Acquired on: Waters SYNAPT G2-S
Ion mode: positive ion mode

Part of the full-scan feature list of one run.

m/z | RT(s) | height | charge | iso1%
732.445 | 22 | 2.5e3 | - | -
721.505 | 22 | 2.5e3 | - | -
513.365 | 22 | 2.3e3 | - | -
1168.846 | 22 | 2.2e3 | - | -
469.293 | 22 | 2.2e3 | - | -
534.826 | 22 | 1.8e3 | - | -
219.112 | 23 | 6.2e4 | 1 | 15
453.166 | 23 | 3.0e4 | 1 | 26
237.123 | 23 | 2.7e4 | 1 | 14
288.289 | 23 | 2.2e4 | 1 | 21
358.979 | 23 | 2.2e4 | 1 | 17
269.099 | 23 | 1.9e4 | 1 | 20
244.263 | 23 | 1.6e4 | 1 | 15
430.388 | 23 | 1.6e4 | 1 | 26
315.167 | 23 | 1.6e4 | 1 | 20
437.192 | 23 | 1.5e4 | 1 | 33
415.210 | 23 | 1.4e4 | 1 | 30
106.029 | 23 | 1.3e4 | - | -
848.512 | 23 | 1.3e4 | 1 | 51
372.242 | 23 | 1.2e4 | 1 | 30
402.356 | 23 | 1.2e4 | 1 | 27
316.320 | 23 | 1.0e4 | 1 | 24
760.460 | 23 | 1.0e4 | 1 | 59
788.475 | 23 | 9.6e3 | 1 | 47
832.501 | 23 | 9.0e3 | 1 | 51
84.960 | 23 | 8.9e3 | - | -
744.449 | 23 | 8.4e3 | 1 | 51
716.435 | 23 | 8.1e3 | 1 | 47
272.294 | 23 | 8.1e3 | - | -
124.039 | 23 | 7.9e3 | - | -
324.242 | 23 | 7.8e3 | - | -
331.141 | 23 | 7.8e3 | - | -
876.528 | 23 | 7.7e3 | 1 | 57
816.637 | 23 | 7.4e3 | 1 | 52
353.985 | 23 | 7.3e3 | - | -
415.041 | 23 | 7.3e3 | - | -
119.086 | 23 | 7.2e3 | - | -
295.194 | 23 | 7.2e3 | - | -
772.612 | 23 | 7.2e3 | 1 | 42
634.450 | 23 | 7.0e3 | 1 | 40
584.927 | 23 | 7.0e3 | 2 | 74
722.503 | 23 | 6.9e3 | 1 | 48
323.225 | 23 | 6.6e3 | - | -
628.952 | 23 | 6.5e3 | 2 | 63
381.296 | 23 | 6.4e3 | - | -
656.396 | 23 | 6.4e3 | - | -
422.293 | 23 | 6.3e3 | - | -
678.477 | 23 | 6.2e3 | 1 | 47
980.591 | 23 | 6.2e3 | 1 | 65
920.554 | 23 | 6.1e3 | 1 | 44
908.549 | 23 | 6.1e3 | 1 | 52
133.086 | 23 | 5.7e3 | - | -
952.574 | 23 | 5.6e3 | 1 | 56
904.690 | 23 | 5.6e3 | 1 | 58
788.607 | 23 | 5.6e3 | 1 | 49
608.387 | 23 | 5.5e3 | - | -
443.267 | 23 | 5.1e3 | - | -
546.398 | 23 | 5.1e3 | - | -
1024.616 | 23 | 5.1e3 | 1 | 70
177.112 | 23 | 5.0e3 | - | -
948.715 | 23 | 5.0e3 | 1 | 60
766.528 | 23 | 5.0e3 | 1 | 49
672.524 | 23 | 4.9e3 | - | -
700.555 | 23 | 4.8e3 | 1 | 52
417.039 | 23 | 4.8e3 | - | -
570.912 | 23 | 4.8e3 | - | -
992.742 | 23 | 4.8e3 | 1 | 51
308.294 | 23 | 4.7e3 | - | -
839.286 | 23 | 4.7e3 | - | -
612.369 | 23 | 4.6e3 | - | -
358.227 | 23 | 4.6e3 | - | -
261.130 | 23 | 4.5e3 | - | -
684.560 | 23 | 4.5e3 | - | -
353.265 | 23 | 4.5e3 | - | -
628.496 | 23 | 4.4e3 | - | -
592.924 | 23 | 4.4e3 | - | -
876.659 | 23 | 4.3e3 | - | -
355.980 | 23 | 4.3e3 | - | -
996.602 | 23 | 4.2e3 | 1 | 63
716.548 | 23 | 4.1e3 | - | -
672.979 | 23 | 4.1e3 | 2 | 94
628.384 | 23 | 3.9e3 | - | -
368.424 | 23 | 3.9e3 | - | -
503.305 | 23 | 3.9e3 | - | -
1036.769 | 23 | 3.8e3 | 1 | 55
776.470 | 23 | 3.8e3 | 1 | 51
428.372 | 23 | 3.7e3 | - | -
728.442 | 23 | 3.5e3 | - | -
686.539 | 23 | 3.5e3 | - | -
415.235 | 23 | 3.4e3 | - | -
810.554 | 23 | 3.4e3 | - | -
614.937 | 23 | 3.3e3 | - | -
612.503 | 23 | 3.2e3 | - | -
221.138 | 23 | 3.2e3 | - | -
89.060 | 23 | 3.2e3 | - | -
640.533 | 23 | 3.2e3 | - | -
1040.627 | 23 | 3.2e3 | - | -
636.951 | 23 | 3.1e3 | - | -
1068.642 | 23 | 3.1e3 | - | -
502.372 | 23 | 3.1e3 | - | -
920.685 | 23 | 3.1e3 | - | -
459.280 | 23 | 3.0e3 | - | -
1080.794 | 23 | 3.0e3 | - | -
702.534 | 23 | 3.0e3 | - | -
440.209 | 23 | 2.9e3 | - | -
872.628 | 23 | 2.9e3 | - | -
774.592 | 23 | 2.9e3 | - | -
964.711 | 23 | 2.8e3 | - | -
823.312 | 23 | 2.8e3 | - | -
240.232 | 23 | 2.7e3 | - | -
717.004 | 23 | 2.7e3 | 2 | 67
658.963 | 23 | 2.7e3 | - | -
217.104 | 23 | 2.7e3 | - | -
1124.820 | 23 | 2.7e3 | - | -
371.226 | 23 | 2.7e3 | - | -
369.383 | 23 | 2.7e3 | - | -
476.304 | 23 | 2.7e3 | - | -
283.262 | 23 | 2.7e3 | - | -
336.325 | 23 | 2.7e3 | - | -
791.557 | 23 | 2.6e3 | - | -
1008.605 | 23 | 2.6e3 | - | -
499.355 | 23 | 2.6e3 | - | -
179.063 | 23 | 2.6e3 | - | -
548.833 | 23 | 2.4e3 | 2 | 100
415.252 | 23 | 2.3e3 | - | -
311.293 | 23 | 2.3e3 | - | -
265.164 | 23 | 2.3e3 | - | -
526.429 | 23 | 2.2e3 | - | -
282.278 | 23 | 2.1e3 | - | -
640.586 | 23 | 2.1e3 | - | -
784.488 | 23 | 2.1e3 | - | -
1084.653 | 23 | 2.1e3 | - | -
860.518 | 23 | 1.9e3 | - | -
304.285 | 23 | 1.9e3 | - | -
441.319 | 23 | 1.9e3 | - | -
338.341 | 24 | 2.0e5 | 1 | 24
341.304 | 24 | 2.6e4 | 1 | 23
321.314 | 24 | 1.8e4 | 1 | 25
313.273 | 24 | 1.5e4 | 1 | 22
259.105 | 24 | 1.5e4 | - | -
701.408 | 24 | 1.2e4 | 1 | 48
188.648 | 24 | 1.2e4 | - | -
310.310 | 24 | 1.1e4 | 1 | 25
312.325 | 24 | 9.2e3 | 1 | 20
360.323 | 24 | 9.1e3 | - | -
167.993 | 24 | 7.0e3 | - | -
617.930 | 24 | 7.0e3 | 2 | 66
595.918 | 24 | 6.1e3 | 2 | 68
603.911 | 24 | 6.1e3 | 2 | 46
625.924 | 24 | 6.0e3 | 2 | 59
284.294 | 24 | 6.0e3 | - | -
271.263 | 24 | 5.8e3 | - | -
661.957 | 24 | 5.6e3 | 2 | 96
516.242 | 24 | 5.4e3 | 1 | 40
303.304 | 24 | 5.4e3 | - | -
647.938 | 24 | 5.3e3 | - | -
669.950 | 24 | 5.0e3 | 2 | 73
581.898 | 24 | 4.9e3 | 2 | 60
573.904 | 24 | 4.9e3 | 2 | 77
705.982 | 24 | 4.4e3 | 2 | 80
683.970 | 24 | 4.3e3 | 2 | 96
691.963 | 24 | 3.7e3 | 2 | 84
300.991 | 24 | 3.7e3 | - | -
529.878 | 24 | 3.6e3 | 2 | 70
547.331 | 24 | 3.6e3 | - | -
559.888 | 24 | 3.6e3 | - | -
305.156 | 24 | 3.4e3 | - | -
683.425 | 24 | 3.4e3 | - | -
97.969 | 24 | 3.1e3 | - | -
635.383 | 24 | 3.1e3 | - | -
727.994 | 24 | 2.9e3 | - | -
694.992 | 24 | 2.9e3 | 2 | 114
537.874 | 24 | 2.9e3 | - | -
489.208 | 24 | 2.9e3 | - | -
515.862 | 24 | 2.8e3 | - | -
668.616 | 24 | 2.7e3 | - | -
379.160 | 24 | 2.7e3 | - | -
366.372 | 24 | 2.6e3 | - | -
567.829 | 24 | 2.6e3 | - | -
250.177 | 24 | 2.4e3 | - | -
853.468 | 24 | 2.4e3 | - | -
787.460 | 24 | 2.3e3 | - | -
743.434 | 24 | 2.2e3 | - | -
243.151 | 24 | 2.1e3 | - | -
854.580 | 24 | 2.0e3 | - | -
392.155 | 25 | 1.8e4 | 1 | 24
406.171 | 25 | 1.7e4 | 1 | 23
639.943 | 25 | 7.0e3 | 2 | 65
607.389 | 25 | 6.6e3 | - | -
378.140 | 25 | 6.2e3 | - | -
365.145 | 25 | 5.6e3 | - | -
309.278 | 25 | 5.4e3 | - | -
351.129 | 25 | 5.0e3 | - | -
299.294 | 25 | 4.9e3 | - | -
551.892 | 25 | 4.5e3 | 2 | 61
101.950 | 25 | 3.8e3 | - | -
551.324 | 25 | 3.5e3 | - | -
591.357 | 25 | 3.4e3 | - | -
371.716 | 25 | 2.6e3 | - | -
449.155 | 25 | 2.6e3 | - | -
